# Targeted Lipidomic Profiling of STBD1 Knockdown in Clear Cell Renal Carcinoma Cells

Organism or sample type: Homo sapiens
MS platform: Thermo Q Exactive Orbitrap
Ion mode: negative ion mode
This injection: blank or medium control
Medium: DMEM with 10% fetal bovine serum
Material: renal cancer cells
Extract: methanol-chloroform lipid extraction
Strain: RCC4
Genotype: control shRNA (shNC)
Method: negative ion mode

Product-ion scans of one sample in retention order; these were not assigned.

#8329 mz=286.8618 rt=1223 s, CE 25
Strong (50-100%): 92.9267
Medium (10-50%): 92.9320
Weak (0-10%): 94.1393 130.7158 150.8857 223.3458 238.4996

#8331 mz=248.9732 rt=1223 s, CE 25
Strong (50-100%): 248.9731
Weak (0-10%): 112.9842

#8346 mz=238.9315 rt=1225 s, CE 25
Strong (50-100%): 102.9555
Medium (10-50%): 112.9841
Weak (0-10%): 81.0855 164.1344 164.8955 195.1390 206.9418

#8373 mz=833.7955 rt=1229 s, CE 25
Strong (50-100%): 734.7587 746.7633
Medium (10-50%): 112.9841 143.9326 156.1502 575.6766 575.7688 625.5948

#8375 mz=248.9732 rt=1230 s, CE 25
Strong (50-100%): 248.9731
Weak (0-10%): 112.9843

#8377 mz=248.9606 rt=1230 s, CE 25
Strong (50-100%): 112.9843

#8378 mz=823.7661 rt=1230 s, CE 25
Strong (50-100%): 87.6585 94.4510 97.4770 112.9844 142.4718 193.4807 255.0516 819.7881

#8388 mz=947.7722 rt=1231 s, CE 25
Strong (50-100%): 115.9195 158.9746
Medium (10-50%): 100.9323
Weak (0-10%): 99.9243 112.9838 215.7791 248.9597 316.9478 541.6055 587.2480 790.7430

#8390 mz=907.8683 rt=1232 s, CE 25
Strong (50-100%): 112.9843 229.9079 734.7637 861.8563
Medium (10-50%): 91.9507 388.3590 811.7538

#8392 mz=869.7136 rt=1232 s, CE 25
Strong (50-100%): 80.9154
Medium (10-50%): 78.9170 112.9840 248.9602 316.9478
Weak (0-10%): 456.4303

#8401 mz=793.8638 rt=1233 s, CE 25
Strong (50-100%): 112.9843 248.9603 316.9480
Medium (10-50%): 180.9732 249.9648 317.9489 384.9382 453.9207 609.6794
Weak (0-10%): 113.9874 402.9895

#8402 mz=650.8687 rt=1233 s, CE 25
Strong (50-100%): 174.9554 242.9436
Medium (10-50%): 310.9315
Weak (0-10%): 92.1225 112.1324 378.9184 444.1234 489.7099 546.2203

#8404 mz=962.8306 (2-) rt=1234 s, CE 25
Strong (50-100%): 112.9844 248.9604
Medium (10-50%): 85.0186 97.4776 160.6660 171.3938 180.9724 316.9488 384.9343 402.6441 588.8947 651.0615 684.1393 1797.9366

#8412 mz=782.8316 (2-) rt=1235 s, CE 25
Strong (50-100%): 238.9315 306.9199
Medium (10-50%): 97.4747 97.4811 102.9552 112.9844 170.9433 180.9733 248.9617 316.9476 374.9066 442.8972 510.8833 530.1481 1015.3016
Weak (0-10%): 113.3237 119.1064 137.7751 215.1943 320.8862

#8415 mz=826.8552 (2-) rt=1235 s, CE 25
Strong (50-100%): 112.9846 248.9607 316.9489
Medium (10-50%): 86.9018 122.0312 140.7044 186.5923 191.5336 302.4940 318.8730 326.5671 384.9351 452.9260 970.8469 1244.9316 1284.4833

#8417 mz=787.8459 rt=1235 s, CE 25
Strong (50-100%): 112.9839 575.6571 575.7487
Medium (10-50%): 304.1081 715.9969

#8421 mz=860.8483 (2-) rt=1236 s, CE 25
Strong (50-100%): 248.9602 316.9478
Medium (10-50%): 97.4784 112.9844 180.9726 384.9347 452.9224 520.9096
Weak (0-10%): 76.3318 138.9934 196.2458 248.9849 323.6474 384.8860 384.9836 452.8634 588.9022 595.0076 646.1355 665.4554 1403.2112

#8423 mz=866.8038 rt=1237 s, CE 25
Strong (50-100%): 322.9040 390.8923 458.8789
Medium (10-50%): 112.9842 254.9172 526.8676 594.8525
Weak (0-10%): 219.9433 238.9310 246.1772 306.9176 504.5399 641.4307

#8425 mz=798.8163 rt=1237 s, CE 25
Strong (50-100%): 322.9044 390.8927 458.8802
Medium (10-50%): 112.9845 254.9175 526.8677
Weak (0-10%): 180.8801 238.9318 343.6649

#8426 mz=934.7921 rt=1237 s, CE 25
Strong (50-100%): 322.9047 390.8916 458.8810 526.8687
Medium (10-50%): 112.9842 140.0493 222.9454 238.9310 254.9169 330.3782 369.1833 594.8563 665.7954 811.9716
Weak (0-10%): 158.0486 165.0433 167.0011

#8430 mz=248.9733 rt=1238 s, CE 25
Strong (50-100%): 248.9731
Weak (0-10%): 112.9843

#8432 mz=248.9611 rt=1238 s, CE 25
Strong (50-100%): 112.9843

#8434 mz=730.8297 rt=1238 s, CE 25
Strong (50-100%): 322.9040 390.8918
Medium (10-50%): 254.9164 458.8795
Weak (0-10%): 112.9843 254.8926 279.7694 526.8667

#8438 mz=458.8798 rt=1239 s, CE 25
Strong (50-100%): 254.9164
Medium (10-50%): 186.9291 322.9055
Weak (0-10%): 107.8970 206.0694 229.7664 265.7296 369.9862

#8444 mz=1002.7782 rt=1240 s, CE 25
Strong (50-100%): 322.9040 390.8943 458.8773 526.8660
Medium (10-50%): 102.8923 112.9840 594.8580 633.1150 910.7352

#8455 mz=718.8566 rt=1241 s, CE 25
Strong (50-100%): 174.9556 242.9437
Medium (10-50%): 96.0144 192.1926 230.0736 310.9310 378.9178 656.8126

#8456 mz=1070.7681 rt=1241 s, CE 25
Strong (50-100%): 112.9844 390.8931 458.8793 526.8660
Medium (10-50%): 103.9279 135.0014 276.9877 315.3016 315.3407 322.9045 660.6967

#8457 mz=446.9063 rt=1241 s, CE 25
Strong (50-100%): 174.9555
Medium (10-50%): 97.4762 97.4812 113.3802 156.8885 238.4102 242.9444

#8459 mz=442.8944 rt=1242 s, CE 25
Strong (50-100%): 102.9556
Medium (10-50%): 112.9846 161.8495 161.9390 238.9314 395.0685

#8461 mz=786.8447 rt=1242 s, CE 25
Strong (50-100%): 242.9439 310.9315 575.7213
Medium (10-50%): 95.0095 112.9840 174.9554 190.1257 378.9179 612.8448

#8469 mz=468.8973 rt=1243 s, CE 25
Strong (50-100%): 112.9839
Medium (10-50%): 92.8801 97.4763 159.6279 159.6406 194.4088 328.9716

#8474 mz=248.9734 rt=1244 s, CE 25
Strong (50-100%): 248.9731
Weak (0-10%): 112.9843

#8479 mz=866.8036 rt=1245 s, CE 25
Strong (50-100%): 322.9048 390.8903 458.8824 526.8647
Medium (10-50%): 112.9842 172.8810 200.1389 254.9172 255.8491 392.2607 583.8865 664.5272

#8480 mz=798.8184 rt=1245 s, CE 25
Strong (50-100%): 322.9045 390.8921 458.8817
Medium (10-50%): 104.0711 126.1100 230.1189 254.9168 475.5413 526.8701 542.1899 682.9322

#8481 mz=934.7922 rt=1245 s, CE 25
Strong (50-100%): 322.9044 390.8924 458.8801 526.8641
Medium (10-50%): 112.9842 133.0820 302.3412 396.8355 463.6926 525.9183 581.9133 594.8539 776.0768

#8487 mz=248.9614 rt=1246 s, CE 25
Strong (50-100%): 112.9843

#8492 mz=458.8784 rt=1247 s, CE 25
Strong (50-100%): 254.9162
Medium (10-50%): 186.9294 322.9069
Weak (0-10%): 276.9094 344.8971 423.3789

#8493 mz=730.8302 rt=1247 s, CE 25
Strong (50-100%): 254.9166 322.9048 390.8928
Medium (10-50%): 77.9993 107.9622 110.0832 149.0656 238.9301 280.8789 458.8808 526.8694

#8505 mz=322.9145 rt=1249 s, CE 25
Strong (50-100%): 186.9266
Medium (10-50%): 254.9196
Weak (0-10%): 124.1653 182.7457 212.3405 239.6763

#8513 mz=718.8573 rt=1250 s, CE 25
Strong (50-100%): 174.9551 242.9432
Medium (10-50%): 131.8988 135.9447 157.9697 196.9054 213.8239 213.8435 310.9321 378.9168 446.3053

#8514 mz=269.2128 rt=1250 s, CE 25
Strong (50-100%): 269.2127
Medium (10-50%): 129.8573 194.0634 240.2775

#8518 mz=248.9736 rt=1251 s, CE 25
Strong (50-100%): 248.9731
Weak (0-10%): 112.9843

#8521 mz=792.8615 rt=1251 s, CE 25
Strong (50-100%): 112.9843 248.9612 316.9496
Medium (10-50%): 85.9638 110.0264 136.0717 452.8622 620.7524 635.5067 762.2803

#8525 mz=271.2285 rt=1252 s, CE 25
Strong (50-100%): 271.2285
Medium (10-50%): 89.0945 92.8758 186.0351

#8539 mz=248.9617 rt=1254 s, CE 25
Strong (50-100%): 112.9844

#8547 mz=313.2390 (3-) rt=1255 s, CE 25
Strong (50-100%): 75.0066 244.8959 313.2374 575.7125
Medium (10-50%): 97.4792 137.7099 176.8995 184.2887 219.5453 263.3561 512.6990 672.8107

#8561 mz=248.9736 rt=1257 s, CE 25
Strong (50-100%): 248.9731
Weak (0-10%): 112.9844

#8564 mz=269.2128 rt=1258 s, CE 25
Strong (50-100%): 269.2116
Medium (10-50%): 239.2039

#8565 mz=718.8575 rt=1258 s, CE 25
Strong (50-100%): 174.9556 242.9433 575.6398 575.7319
Medium (10-50%): 82.9503 97.9675 325.8898

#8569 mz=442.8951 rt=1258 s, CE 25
Strong (50-100%): 102.9550
Medium (10-50%): 81.2055 97.4800 119.2943 197.0020 381.3583

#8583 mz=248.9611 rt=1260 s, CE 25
Strong (50-100%): 112.9844
